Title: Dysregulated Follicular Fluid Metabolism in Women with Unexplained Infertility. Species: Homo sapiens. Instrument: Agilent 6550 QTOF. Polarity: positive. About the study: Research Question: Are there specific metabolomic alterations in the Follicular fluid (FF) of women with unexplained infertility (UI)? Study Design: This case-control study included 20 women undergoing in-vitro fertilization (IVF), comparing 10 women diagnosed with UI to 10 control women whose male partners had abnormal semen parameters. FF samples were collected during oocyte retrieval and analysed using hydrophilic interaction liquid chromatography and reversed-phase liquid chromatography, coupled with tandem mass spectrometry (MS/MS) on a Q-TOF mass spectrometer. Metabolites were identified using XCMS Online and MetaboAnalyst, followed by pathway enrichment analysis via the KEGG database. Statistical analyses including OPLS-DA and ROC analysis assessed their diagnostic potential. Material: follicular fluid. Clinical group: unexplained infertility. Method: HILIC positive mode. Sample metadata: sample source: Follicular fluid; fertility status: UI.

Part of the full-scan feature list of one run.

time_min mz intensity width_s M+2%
9.09 263.0111 1.2e4 20 -
9.15 304.1589 2.1e4 16 -
9.36 181.0842 1.3e4 124 -
9.92 164.9281 2.7e4 160 -
9.97 203.0507 3.5e4 53 -
10.20 159.0459 3.3e5 189 -
10.20 116.9987 2.6e4 189 -
10.25 137.0248 5.0e4 189 -
10.32 177.0561 9.1e4 189 -
10.32 217.0870 1.9e4 189 -
10.51 160.0477 3.1e4 189 -
10.51 530.0994 1.3e4 28 -
10.61 161.0441 1.1e4 189 -
10.66 135.0092 8.5e4 189 -
10.74 149.0245 2.4e4 194 -
10.74 161.0602 1.4e4 189 -
10.79 173.0906 3.3e5 24 -
10.87 131.0144 1.5e4 189 -
10.87 128.0690 1.1e4 27 -
10.92 191.0715 2.3e4 197 -
10.92 259.0904 1.1e4 21 -
10.92 245.0902 9.7e3 53 -
11.01 263.1023 2.1e4 146 -
11.01 298.0500 9.6e3 16 -
11.20 113.1060 2.3e4 497 -
11.28 275.0944 4.9e4 28 -
11.28 455.1148 1.4e4 36 11
11.28 309.1438 9.6e3 78 -
11.42 204.0665 3.9e4 100 -
11.42 218.0835 1.0e4 390 -
11.42 250.9855 9.5e3 34 -
11.48 252.1053 1.6e4 17 -
11.48 309.1271 1.1e4 67 -
11.48 274.0878 1.0e4 17 -
11.56 290.1572 2.7e4 26 -
11.62 131.1162 1.3e4 375 -
11.85 258.1432 4.5e5 20 1
11.85 280.1250 3.9e5 20 -
11.85 241.1166 2.2e4 20 -
11.99 408.0923 2.1e4 20 -
11.99 281.1498 1.3e4 370 -
12.04 255.0986 1.0e5 16 4
12.04 210.0740 2.0e4 21 -
12.04 277.0824 1.8e4 21 -
12.04 172.1314 9.3e3 33 -
12.13 160.0579 2.1e4 50 -
12.13 218.1001 2.1e4 33 -
12.18 139.0487 1.4e5 32 -
12.18 121.0380 1.4e4 32 -
12.31 276.1411 3.9e4 21 -
12.40 130.0850 1.5e4 46 -
12.40 211.0673 9.3e3 30 -
12.53 309.1272 3.0e5 17 2
12.53 331.1082 6.5e4 17 -
12.53 291.1166 3.5e4 17 -
12.53 273.1055 1.5e4 17 -
12.53 189.0851 1.0e4 22 -
12.53 322.1762 1.0e4 372 -
12.58 206.1151 9.9e3 66 -
12.73 275.1207 8.1e4 41 -
12.73 217.0808 2.7e4 41 -
12.86 184.0716 2.6e4 44 -
12.95 402.1458 2.4e5 19 5
12.95 260.1219 3.1e4 24 -
12.95 333.1059 3.0e4 370 -
12.95 362.1546 2.8e4 21 -
12.95 369.2131 1.6e4 113 -
12.95 276.0918 1.3e4 127 -
12.95 218.1093 1.1e4 24 -
12.95 282.1042 1.1e4 16 -
12.95 324.1918 9.7e3 116 -
13.00 380.1646 2.6e5 24 3
13.00 249.0746 1.3e5 392 -
13.00 262.0695 3.1e4 384 -
13.00 262.1261 2.5e4 24 -
13.08 236.0609 9.1e4 493 -
13.21 317.0937 1.2e4 16 -
13.21 146.0429 1.0e4 33 -
13.27 116.9987 1.1e4 59 -
13.36 159.0457 1.3e5 56 -
13.36 177.0561 3.4e4 62 -
13.36 137.0246 2.2e4 68 -
13.36 261.1413 9.1e3 31 -
13.36 361.0921 8.8e3 26 -
13.56 455.1150 4.4e4 51 9
13.56 454.1182 9.7e3 56 -
13.64 366.1660 1.6e4 235 -
13.70 235.0595 9.8e5 493 -
13.70 347.0917 1.9e5 25 9
13.70 369.0729 3.7e4 25 11
13.70 295.1296 1.6e4 225 -
13.70 391.0540 1.1e4 25 -
13.70 248.1103 9.1e3 25 -
13.79 237.0584 3.1e4 501 -
13.79 250.0766 1.6e4 388 -
13.84 187.1056 4.9e4 26 -
13.84 170.0810 1.8e4 26 -
13.84 368.1815 1.7e4 395 -
13.93 189.0853 9.6e3 21 -
13.98 160.0539 9.3e3 46 -
